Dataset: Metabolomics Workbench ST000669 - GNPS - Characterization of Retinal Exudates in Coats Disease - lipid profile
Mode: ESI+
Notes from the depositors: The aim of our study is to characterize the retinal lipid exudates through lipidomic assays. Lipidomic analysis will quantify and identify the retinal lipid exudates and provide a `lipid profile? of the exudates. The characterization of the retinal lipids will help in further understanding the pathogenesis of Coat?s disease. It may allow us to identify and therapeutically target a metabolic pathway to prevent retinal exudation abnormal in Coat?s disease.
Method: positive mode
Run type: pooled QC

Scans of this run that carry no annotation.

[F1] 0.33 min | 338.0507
177.033 999
179.030 988
71.034 186
88.059 162
285.031 129
232.030 77

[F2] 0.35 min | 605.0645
338.050 999
446.053 608
444.058 575
391.053 507
340.046 458
445.056 450
285.048 415
499.057 343
177.043 327
336.052 324
471.560 303
393.049 284
179.040 251
339.051 243
392.052 231
497.058 204
552.061 201
283.050 191
472.557 185
337.053 170
498.059 135
287.045 123
389.056 113
470.557 106
442.058 94
551.060 88
525.555 79
232.042 69

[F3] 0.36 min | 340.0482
179.040 999
177.044 366
181.039 358
88.064 176
71.039 148
287.046 95
232.037 89
90.062 87
73.035 78
234.039 72
105.089 41
176.067 41

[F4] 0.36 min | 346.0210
346.019 999
186.954 871
239.956 220
203.981 217
97.974 190
80.948 189
115.000 170
302.029 151
284.019 128
292.961 104
214.050 97
115.122 83
169.985 77
240.027 70
258.039 53
242.009 50
327.999 47
196.040 46
286.000 40
329.208 37
263.989 36

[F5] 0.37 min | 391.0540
149.024 999
331.044 868
135.003 788
274.966 748
269.043 258
287.058 234
225.049 224
355.006 167
251.045 158
272.789 137
167.029 114
181.068 104
191.037 99
98.919 99
156.876 97
274.791 92
207.044 87
96.925 87
373.191 85
309.136 78
309.111 78
391.055 66
199.076 62
126.021 62
309.090 58
285.040 56
272.807 55
250.922 53

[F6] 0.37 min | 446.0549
176.063 999
429.262 945
409.894 916
210.047 865
198.860 694
293.979 652
314.780 629
271.963 585
245.965 477
133.086 468
80.947 446
285.046 428
405.060 408
256.818 406
340.052 374
89.060 325
177.041 303
385.857 299
134.018 293
329.918 276
82.945 267
162.046 258
148.035 247
145.051 244
254.828 243
248.005 239
214.007 222
429.221 210

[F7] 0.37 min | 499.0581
135.003 999
299.005 829
268.999 496
390.700 434
186.995 420
274.968 361
416.923 327
276.962 309
276.901 275
318.769 252
112.895 192
244.956 190
334.927 178
256.826 178
203.051 173
392.896 150
260.925 145
207.012 140
381.000 138
104.994 135
208.939 131
335.133 129
253.033 129
392.708 120
150.976 118
212.839 111
236.884 109
416.887 103

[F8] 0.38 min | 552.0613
411.963 999
244.953 802
268.998 799
494.282 708
493.970 524
187.000 500
392.699 491
329.959 471
469.927 461
490.965 392
390.711 327
424.938 292
112.895 288
299.012 286
202.970 269
135.002 260
149.993 260
330.009 257
260.924 256
104.990 242
290.941 242
515.004 241
114.892 228
246.948 222
270.000 213
448.973 200
439.117 198
150.977 188

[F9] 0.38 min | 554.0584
226.105 999
390.038 849
390.108 816
493.960 746
226.025 635
472.046 631
112.894 543
192.042 533
518.038 517
471.917 494
411.971 462
260.928 408
268.999 352
167.032 350
294.873 347
494.031 337
471.981 329
160.036 320
238.880 313
166.952 310
300.008 306
150.976 304
114.891 298
494.048 281
276.900 273
104.993 272
202.974 270
96.921 243

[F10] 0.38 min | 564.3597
564.353 999
260.927 540
482.892 376
268.995 337
202.970 316
284.973 299
400.027 298
481.983 295
112.897 278
547.325 221
529.332 206
433.010 191
506.940 179
186.995 177
292.878 170
176.064 170
448.977 169
301.954 164
268.826 163
96.922 163
136.942 160
481.927 153
466.741 150
278.905 150
424.920 144
300.945 138
114.892 137
317.981 123

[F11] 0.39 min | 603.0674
520.971 999
299.007 759
438.972 526
275.065 521
135.004 457
291.110 411
439.069 396
112.895 367
260.931 344
603.068 297
284.972 270
114.894 256
294.877 250
262.920 243
462.847 240
244.954 217
307.012 213
559.235 204
166.951 201
306.916 197
278.901 190
504.839 185
438.806 181
521.067 179
300.948 174
460.833 169
292.874 165
528.904 162

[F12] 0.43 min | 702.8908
702.889 999
538.884 659
292.877 527
276.901 483
440.907 346
522.913 328
300.946 314
316.920 271
456.884 252
136.940 247
604.777 231
218.942 211
506.796 207
112.895 173
234.917 171
546.960 159
464.954 151
310.848 148
284.972 147
562.929 143
260.929 134
480.925 129
604.915 125
332.896 122
620.890 104
294.873 89
643.186 87
318.917 87

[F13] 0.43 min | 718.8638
718.864 999
292.874 703
538.885 560
456.881 404
554.858 388
276.901 365
300.946 291
316.919 273
620.884 244
440.907 184
136.939 179
218.943 159
562.930 157
112.895 135
480.926 128
234.917 113
578.900 109
398.925 104
464.954 101
374.876 93
522.914 86
472.857 82
496.899 80
284.973 72
382.949 67
332.895 66
636.867 65
318.919 59

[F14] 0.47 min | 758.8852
758.885 999
578.903 813
316.922 698
480.929 606
300.948 457
562.933 401
660.907 373
496.901 311
218.944 278
398.927 277
594.880 221
136.940 184
234.919 160
414.899 111
464.956 110
382.951 103
332.897 95
284.975 42

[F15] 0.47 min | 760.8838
760.886 999
580.902 554
318.920 370
482.925 350
662.907 310
316.920 299
300.946 265
498.897 231
480.931 213
596.877 198
564.931 187
218.944 175
562.929 142
400.925 141
578.907 131
136.940 126
496.902 125
700.853 124
234.915 121
302.944 115
220.942 101
398.924 89
416.895 87
236.916 79
332.895 71
660.911 71
464.959 64
334.894 56

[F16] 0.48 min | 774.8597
774.859 999
316.922 740
594.880 638
496.900 601
578.905 471
676.885 286
480.927 279
414.898 241
398.925 221
218.943 212
234.917 211
300.946 182
332.896 165
512.874 133
136.940 127
610.858 89

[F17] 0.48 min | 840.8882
840.889 999
562.931 475
480.929 446
578.904 357
316.921 329
300.948 308
660.910 307
742.908 280
464.954 198
398.925 176
496.905 159
218.943 135
644.939 122
136.940 88
676.878 83
234.917 73
332.896 71
546.953 67
594.884 67
382.955 66
284.970 44
644.900 44
414.895 43
758.902 42
758.869 41
780.771 38
562.848 36
512.874 33

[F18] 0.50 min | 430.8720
234.917 999
136.940 857
332.895 828
430.873 76

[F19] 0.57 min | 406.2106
389.188 999
346.019 350
406.215 302
105.069 193
121.065 182
106.072 119
371.165 98
122.069 86
269.131 61
324.097 58
302.023 49
283.109 40

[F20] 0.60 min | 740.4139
453.168 999
455.166 318
454.169 210
426.138 93
425.136 80

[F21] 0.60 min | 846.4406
415.210 999
432.236 389
846.436 148
119.086 141
281.139 100
135.081 48

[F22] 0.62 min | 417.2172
417.218 999
119.086 915
120.089 565
121.092 167
135.081 53
136.082 47

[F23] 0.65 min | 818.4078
415.213 999
432.237 523
387.180 269
818.403 233
404.208 138
119.086 127
281.141 67

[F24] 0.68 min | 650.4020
650.403 999
219.174 728
415.212 408
432.236 128
119.085 102
454.168 33
135.080 31
281.136 31

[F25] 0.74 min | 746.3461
415.210 999
432.237 523
119.085 141
281.138 60
746.346 49

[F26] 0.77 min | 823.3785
437.194 999
823.377 391
409.169 146
453.164 96
455.172 91
454.166 43

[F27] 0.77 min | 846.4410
415.210 999
432.237 328
119.086 121
846.439 112
281.139 74

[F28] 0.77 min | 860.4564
429.226 999
446.251 812
415.212 484
860.455 312
432.237 169
119.085 146
474.272 123
445.244 93
473.258 70
281.136 41

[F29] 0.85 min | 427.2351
427.235 999
59.062 363
363.331 27
409.323 26
373.312 23
283.175 20
410.310 19

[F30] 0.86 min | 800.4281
415.209 999
369.182 559
432.238 327
386.207 297
119.085 135
313.120 118
281.140 74
135.080 41

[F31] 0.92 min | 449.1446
449.148 999
393.087 808
337.024 383
260.992 155
163.016 47
147.115 34

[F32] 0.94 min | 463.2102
463.211 999
59.063 307
422.178 155
381.114 93
403.139 88
403.209 49
342.014 41
445.324 33
430.091 27
446.230 27
342.959 24
365.134 23
343.041 20
446.324 20
422.220 20
343.215 17
403.153 16
399.321 16
121.097 16
119.086 16
418.896 15
446.122 14
341.027 13
314.978 13

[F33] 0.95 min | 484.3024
484.305 999
88.113 578
431.350 398
467.369 336
449.360 295
403.357 250
413.343 241
389.343 50
385.345 37
421.365 33
395.334 31
319.260 26

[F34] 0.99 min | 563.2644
563.266 999
59.063 181
546.382 53
503.293 46
507.185 40
503.313 37
503.148 27
521.315 18
505.235 18
443.259 17
419.197 16
59.085 14
503.116 13
485.297 13
466.381 13
447.284 13
561.467 9
481.186 9

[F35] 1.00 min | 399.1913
343.132 999
399.197 703
338.970 481
119.085 314
256.963 244
287.066 235
227.047 131
235.140 96
83.049 82
283.107 49
129.069 47
133.065 44
321.208 43
299.163 42
356.981 41

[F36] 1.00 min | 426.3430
426.340 999
409.314 756
283.170 294
409.333 176
88.114 153
59.062 134
89.063 126
133.086 120
215.201 109
336.868 82
177.111 79
354.863 56
149.017 54
283.187 50

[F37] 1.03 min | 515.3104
515.313 999
59.062 179
497.309 18
119.087 9
480.363 8
498.382 8
455.235 7

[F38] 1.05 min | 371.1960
59.062 999
371.197 934
315.138 173
268.260 153
185.133 94
175.015 85
145.102 67
129.056 52
157.105 50
312.231 43
119.084 43
203.138 42

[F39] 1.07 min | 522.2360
449.147 999
393.085 405
522.239 223
505.218 209
337.025 126
260.990 55

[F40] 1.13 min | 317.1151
317.116 999
256.962 888
282.250 658
300.259 562
274.977 259
264.246 160
196.949 99
246.230 83
281.252 79
81.070 74
133.100 59
120.090 51
98.978 50
57.070 44
95.085 38
236.250 36

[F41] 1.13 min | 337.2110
59.062 999
337.210 964
133.065 239
256.962 163
216.942 126
277.110 71
319.267 57
145.102 52
131.088 49
187.115 44
105.067 44

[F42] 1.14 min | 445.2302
428.310 999
445.232 998
316.181 615
315.179 407
59.062 274
427.313 159
121.063 123
428.206 116
265.147 95
177.112 76
234.194 71
210.127 67
410.288 67
396.190 66
133.089 64
132.137 61
296.995 57
166.094 57
278.222 55
134.086 54
404.214 53
401.336 53
165.088 51
119.092 51
233.188 50
356.287 50
340.983 49
122.068 49

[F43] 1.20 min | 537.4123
502.395 999
519.410 618
537.414 477
520.245 435
477.276 375
520.404 348
466.378 330
372.941 295
405.294 269
105.069 258
223.170 257
340.261 176
277.218 159
414.953 156
404.290 154
519.391 152
393.089 151
356.268 144
295.229 131
520.307 131
501.389 128
477.137 125
252.205 121
406.289 115
457.343 82
450.158 81
394.069 76
394.088 76

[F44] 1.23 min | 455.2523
455.252 999
59.062 858
119.087 138
419.349 105
228.198 104
437.360 67
175.145 59
401.346 58
337.191 47
395.344 38

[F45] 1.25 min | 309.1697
133.065 999
231.103 682
249.109 363
292.252 254
292.201 185
240.097 168
193.119 150
159.082 137
151.144 133
59.060 104
281.199 91
159.110 68
151.097 67
249.125 64
59.069 62
99.044 54
256.227 43

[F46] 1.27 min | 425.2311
133.064 999
291.161 709
249.111 237
408.160 187
159.115 175
135.080 161
261.002 149
187.106 142
231.097 140
352.091 130
343.223 128
233.119 106
107.087 96
149.028 85
141.089 82
71.090 78
99.046 69
83.052 63
177.133 61

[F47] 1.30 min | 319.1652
319.168 999
302.250 172
240.988 76
274.256 55
200.968 47
301.194 43
258.958 40
259.100 40
248.248 39
257.266 26
199.062 23
158.010 21
135.118 19

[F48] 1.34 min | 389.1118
223.064 999
281.050 559
207.030 444
149.041 270
297.076 251
329.136 150
355.070 139
167.049 95
225.039 83
225.056 83
167.063 71
263.016 60
59.062 57

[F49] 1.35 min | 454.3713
454.369 999
283.172 759
437.351 320
133.084 146
89.060 138
413.263 109
177.106 91
149.023 61
177.114 59
437.326 53
184.070 31

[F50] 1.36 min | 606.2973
606.292 999
547.220 210
104.107 49
548.323 43
184.074 40
588.433 38
548.355 34
554.325 25
571.440 19
553.419 18
502.324 17
261.216 17
575.311 12

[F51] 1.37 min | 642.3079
642.308 999
582.282 348
343.191 106
526.261 53
479.177 47
104.107 38
463.192 32
523.200 21
